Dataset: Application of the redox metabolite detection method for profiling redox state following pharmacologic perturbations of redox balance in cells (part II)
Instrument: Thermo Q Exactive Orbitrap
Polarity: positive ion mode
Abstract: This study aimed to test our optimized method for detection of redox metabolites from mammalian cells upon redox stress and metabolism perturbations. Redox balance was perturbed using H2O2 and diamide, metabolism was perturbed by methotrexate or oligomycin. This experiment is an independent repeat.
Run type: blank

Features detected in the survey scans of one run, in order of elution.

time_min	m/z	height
13.54	436.341	2.7e4
13.54	212.143	2.6e4
13.54	539.162	2.3e4
13.58	221.023	4.0e4
13.58	153.127	4.0e4
13.58	132.065	3.2e4
13.58	121.076	3.1e4
13.58	221.017	2.5e4
13.58	344.227	2.5e4
13.58	364.136	2.5e4
13.58	195.087	2.1e4
13.62	532.383	3.4e4
13.62	177.148	3.1e4
13.62	336.104	2.8e4
13.62	223.180	2.8e4
13.62	191.127	2.5e4
13.62	238.143	2.3e4
13.62	283.174	2.1e4
13.65	409.182	4.0e4
13.65	203.955	3.8e4
13.65	256.263	3.1e4
13.65	318.901	2.9e4
13.65	203.993	2.8e4
13.65	112.087	2.8e4
13.65	185.153	2.7e4
13.65	274.943	2.7e4
13.65	200.938	2.1e4
13.65	137.984	2.0e4
13.65	251.046	2.0e4
13.65	178.986	1.9e4
13.69	236.112	3.5e4
13.69	121.039	3.1e4
13.69	275.175	2.9e4
13.69	302.868	2.8e4
13.69	206.066	2.8e4
13.69	115.964	2.7e4
13.69	215.094	2.7e4
13.73	106.086	3.7e4
13.73	280.162	3.4e4
13.73	214.180	3.2e4
13.73	89.060	3.2e4
13.73	297.959	3.0e4
13.73	663.451	2.8e4
13.73	300.644	2.7e4
13.73	109.101	2.4e4
13.73	204.226	2.4e4
13.73	166.064	2.3e4
13.73	226.097	2.2e4
13.73	186.185	1.9e4
13.76	156.138	3.0e4
13.76	223.096	2.9e4
13.76	102.091	2.7e4
13.76	111.055	2.3e4
13.76	183.138	2.1e4
13.76	416.869	1.8e4
13.80	204.087	2.8e4
13.80	445.119	2.7e4
13.80	207.174	2.6e4
13.84	300.201	4.4e4
13.84	257.152	3.6e4
13.84	169.086	2.8e4
13.84	144.174	2.5e4
13.84	304.175	2.4e4
13.84	254.174	2.3e4
13.84	125.107	2.1e4
13.84	211.107	1.9e4
13.87	275.090	3.6e4
13.87	178.035	3.5e4
13.87	285.182	3.2e4
13.87	421.321	3.1e4
13.87	215.157	3.0e4
13.87	341.269	3.0e4
13.87	166.975	2.5e4
13.87	138.055	2.4e4
13.91	336.325	3.2e4
13.91	236.112	3.2e4
13.91	106.086	3.1e4
13.91	103.955	2.9e4
13.91	233.174	2.5e4
13.94	464.143	3.8e4
13.94	181.122	3.4e4
13.94	197.153	3.3e4
13.94	139.075	3.0e4
13.94	198.123	2.9e4
13.94	438.377	2.8e4
13.94	256.165	2.8e4
13.94	238.897	2.7e4
13.94	148.172	2.6e4
13.94	166.064	2.5e4
13.94	324.216	1.9e4
13.98	532.383	3.3e4
13.98	280.162	2.8e4
13.98	226.137	2.5e4
13.98	198.149	2.4e4
13.98	444.331	2.1e4
13.98	163.111	2.0e4
13.98	116.070	1.8e4
13.98	137.096	1.7e4
14.02	219.983	3.4e4
14.02	235.080	2.7e4
14.02	123.080	2.5e4
14.02	221.017	2.5e4
14.05	127.075	3.1e4
14.05	136.076	2.8e4
14.05	194.154	2.8e4
14.05	186.185	2.6e4
14.05	620.434	2.4e4
14.09	374.062	3.6e4
14.09	170.117	3.5e4
14.09	230.174	3.3e4
14.09	344.227	3.0e4
14.09	132.065	3.0e4
14.09	167.034	2.4e4
14.09	213.184	2.4e4
14.09	233.967	2.4e4
14.09	240.918	2.3e4
14.09	214.180	2.3e4
14.09	145.170	2.2e4
14.09	686.198	2.0e4
14.13	399.249	4.4e4
14.13	158.081	3.2e4
14.13	664.458	3.1e4
14.13	290.034	2.7e4
14.13	193.002	2.5e4
14.13	156.990	1.9e4
14.16	203.993	2.4e4
14.16	226.097	2.3e4
14.16	126.091	2.1e4
14.20	175.119	4.3e4
14.20	207.174	3.7e4
14.20	225.020	3.5e4
14.20	74.060	3.2e4
14.20	159.149	3.1e4
14.20	178.035	2.8e4
14.20	147.171	2.5e4
14.20	204.226	2.5e4
14.20	239.931	2.3e4
14.20	84.011	2.3e4
14.24	277.179	3.7e4
14.24	409.182	3.5e4
14.24	403.304	2.7e4
14.24	238.143	2.3e4
14.24	341.270	2.1e4
14.24	374.856	1.9e4
14.24	444.331	1.9e4
14.27	193.158	3.3e4
14.27	166.975	2.5e4
14.27	179.996	2.4e4
14.27	80.049	2.1e4
14.27	421.321	1.9e4
14.31	253.179	4.0e4
14.31	221.023	3.1e4
14.31	184.181	2.7e4
14.31	123.080	2.4e4
14.31	242.999	1.5e4
14.35	612.180	3.8e4
14.35	117.091	3.7e4
14.35	174.992	3.6e4
14.35	256.263	3.5e4
14.35	100.076	2.9e4
14.35	300.644	2.9e4
14.35	318.901	2.6e4
14.35	292.141	2.3e4
14.38	135.080	3.4e4
14.38	193.001	2.5e4
14.38	102.091	2.4e4
14.38	185.117	2.3e4
14.38	256.175	2.2e4
14.38	156.102	2.2e4
14.42	225.196	3.9e4
14.42	262.143	3.3e4
14.42	185.153	2.8e4
14.42	239.128	2.5e4
14.42	136.075	2.1e4
14.42	204.087	2.1e4
14.42	115.075	2.0e4
14.42	222.112	1.9e4
14.46	144.138	4.2e4
14.46	155.118	3.6e4
14.46	226.904	3.6e4
14.46	280.162	3.3e4
14.46	121.101	2.7e4
14.46	215.094	2.3e4
14.46	251.070	2.3e4
14.46	304.174	2.1e4
14.46	220.925	2.1e4
14.46	148.172	2.1e4
14.49	384.402	3.9e4
14.49	89.060	3.2e4
14.49	358.232	3.0e4
14.49	145.170	2.8e4
14.49	685.200	2.7e4
14.49	445.119	2.5e4
14.49	127.112	2.5e4
14.49	183.138	2.5e4
14.49	113.115	2.3e4
14.49	294.205	1.8e4
14.53	201.159	3.2e4
14.53	224.164	3.2e4
14.53	213.184	3.0e4
14.53	550.216	2.8e4
14.53	144.174	2.8e4
14.53	285.181	2.5e4
14.53	253.964	2.4e4
14.53	239.931	2.4e4
14.53	73.065	2.3e4
14.53	156.990	2.1e4
14.53	235.080	2.0e4
14.57	261.242	4.0e4
14.57	290.034	3.0e4
14.57	194.140	2.8e4
14.57	100.075	2.6e4
14.57	241.190	2.3e4
14.60	117.091	3.8e4
14.60	180.102	3.7e4
14.60	576.409	3.3e4
14.60	177.148	2.9e4
14.60	142.086	2.8e4
14.60	191.128	2.7e4
14.60	223.180	2.5e4
14.60	179.064	2.3e4
14.64	144.065	3.6e4
14.64	230.175	3.3e4
14.64	101.060	3.3e4
14.64	314.146	3.2e4
14.64	138.055	2.6e4
14.64	227.200	2.4e4
14.64	371.315	2.3e4
14.64	223.096	2.2e4
14.64	444.331	2.1e4
14.64	327.077	2.0e4
14.67	214.180	3.6e4
14.67	132.065	2.6e4
14.71	177.091	4.1e4
14.71	236.112	3.0e4
14.75	215.157	4.1e4
14.75	155.118	4.0e4
14.75	162.076	3.9e4
14.75	100.075	3.8e4
14.75	201.159	3.8e4
14.75	200.164	3.6e4
14.75	156.102	3.5e4
14.75	233.967	3.4e4
14.75	399.249	3.3e4
14.75	197.153	3.2e4
14.75	403.304	3.2e4
14.75	276.179	3.0e4
14.75	195.138	3.0e4
14.75	120.023	3.0e4
14.75	256.165	2.9e4
14.75	213.184	2.8e4
14.75	116.107	2.7e4
14.75	178.130	2.5e4
14.75	144.174	2.4e4
14.75	416.372	2.4e4
14.75	169.086	2.3e4
14.75	125.107	2.2e4
14.75	221.016	2.2e4
14.75	157.097	1.9e4
14.78	250.188	4.3e4
14.78	448.362	4.1e4
14.78	198.112	4.1e4
14.78	178.962	3.6e4
14.78	238.897	3.3e4
14.78	136.076	3.0e4
14.78	203.993	3.0e4
14.78	257.967	3.0e4
14.78	198.123	2.8e4
14.78	121.039	2.8e4
14.78	227.163	2.5e4
14.78	102.055	2.3e4
14.78	137.096	1.9e4
14.82	128.107	4.0e4
14.82	220.925	3.4e4
14.82	357.282	3.0e4
14.82	344.227	2.8e4
14.82	620.434	2.8e4
14.82	148.172	2.7e4
14.82	193.094	2.2e4
14.82	127.086	2.1e4
14.82	482.403	2.1e4
14.86	153.127	4.0e4
14.86	212.032	3.3e4
14.86	195.088	3.3e4
14.86	758.217	2.8e4
14.86	176.923	2.7e4
14.86	111.092	2.1e4
14.86	73.065	2.1e4
14.89	300.904	3.5e4
14.89	132.065	3.4e4
14.89	157.133	3.0e4
14.89	262.143	2.4e4
14.89	290.034	2.3e4
14.89	102.013	2.2e4
14.89	238.143	2.0e4
14.89	332.005	1.8e4
14.93	582.271	3.6e4
14.93	169.086	3.0e4
14.93	300.644	2.5e4
14.93	159.149	2.1e4
14.93	130.086	2.1e4
14.93	359.921	2.1e4
14.97	175.119	2.7e4
14.97	124.043	2.5e4
15.00	109.101	2.7e4
15.00	685.200	2.5e4
15.00	445.119	2.4e4
15.04	121.039	3.7e4
15.04	198.962	3.5e4
15.04	367.295	3.4e4
15.04	488.357	2.8e4
15.04	183.138	2.8e4
15.04	116.070	2.8e4
15.04	259.962	2.8e4
15.04	123.080	2.7e4
15.04	148.172	2.6e4
15.04	164.920	1.8e4
15.04	129.066	1.6e4
15.08	225.020	3.3e4
15.08	178.130	3.1e4
15.08	240.918	2.4e4
15.08	302.868	2.0e4
15.08	327.077	2.0e4
15.08	314.146	1.8e4
15.11	274.056	3.8e4
15.11	244.902	3.7e4
15.11	233.967	3.4e4
15.11	215.157	2.9e4
15.11	215.164	2.6e4
15.11	194.140	2.0e4
15.11	203.106	1.9e4
15.15	157.122	3.6e4
15.15	247.164	3.1e4
15.15	156.138	3.0e4
15.15	120.023	2.7e4
15.15	74.060	2.7e4
15.15	232.169	2.6e4
15.15	213.184	2.5e4
15.15	159.149	2.5e4
15.15	200.938	2.3e4
15.15	113.115	2.2e4
15.15	218.955	2.2e4
15.15	121.101	1.9e4
15.19	200.164	3.4e4
15.19	280.162	3.2e4
15.19	221.023	2.9e4
15.19	258.928	2.1e4
15.19	332.184	1.9e4
15.22	100.039	3.9e4
15.22	198.128	2.9e4
15.22	223.180	2.8e4
15.22	207.174	2.7e4
15.22	550.216	2.5e4
15.22	102.055	2.3e4
15.26	170.117	3.5e4
15.26	277.179	3.4e4
15.26	260.879	2.7e4
15.26	254.174	2.7e4
15.26	664.460	2.2e4
15.26	438.378	2.0e4
15.30	225.196	4.2e4
15.30	464.143	3.7e4
15.30	440.266	2.7e4
15.30	74.060	2.6e4
15.30	344.227	2.5e4
15.30	201.159	2.3e4
15.30	280.104	2.3e4
15.30	179.064	2.3e4
15.30	215.094	2.2e4
15.30	148.172	1.9e4
15.33	123.091	2.8e4
15.33	224.164	2.7e4
15.33	217.107	2.6e4
15.33	123.080	2.0e4
15.37	358.233	3.7e4
15.37	128.070	3.5e4
15.37	113.115	3.3e4
15.37	204.226	2.9e4
15.37	195.088	2.8e4
15.37	166.975	2.3e4
15.37	166.064	2.2e4
15.37	409.182	2.1e4
15.40	120.023	2.8e4
15.40	136.076	2.7e4
15.40	109.101	2.7e4
15.40	174.001	2.6e4
15.40	159.065	2.6e4
15.40	186.185	2.4e4
15.40	488.357	2.3e4
15.40	100.075	2.3e4
15.40	213.184	2.0e4
15.40	168.123	2.0e4
15.44	135.080	2.9e4
15.44	185.153	2.9e4
15.44	158.081	2.8e4
15.44	175.119	2.3e4
15.44	223.096	2.2e4
15.44	341.270	2.1e4
15.44	193.094	2.1e4
15.48	362.897	2.7e4
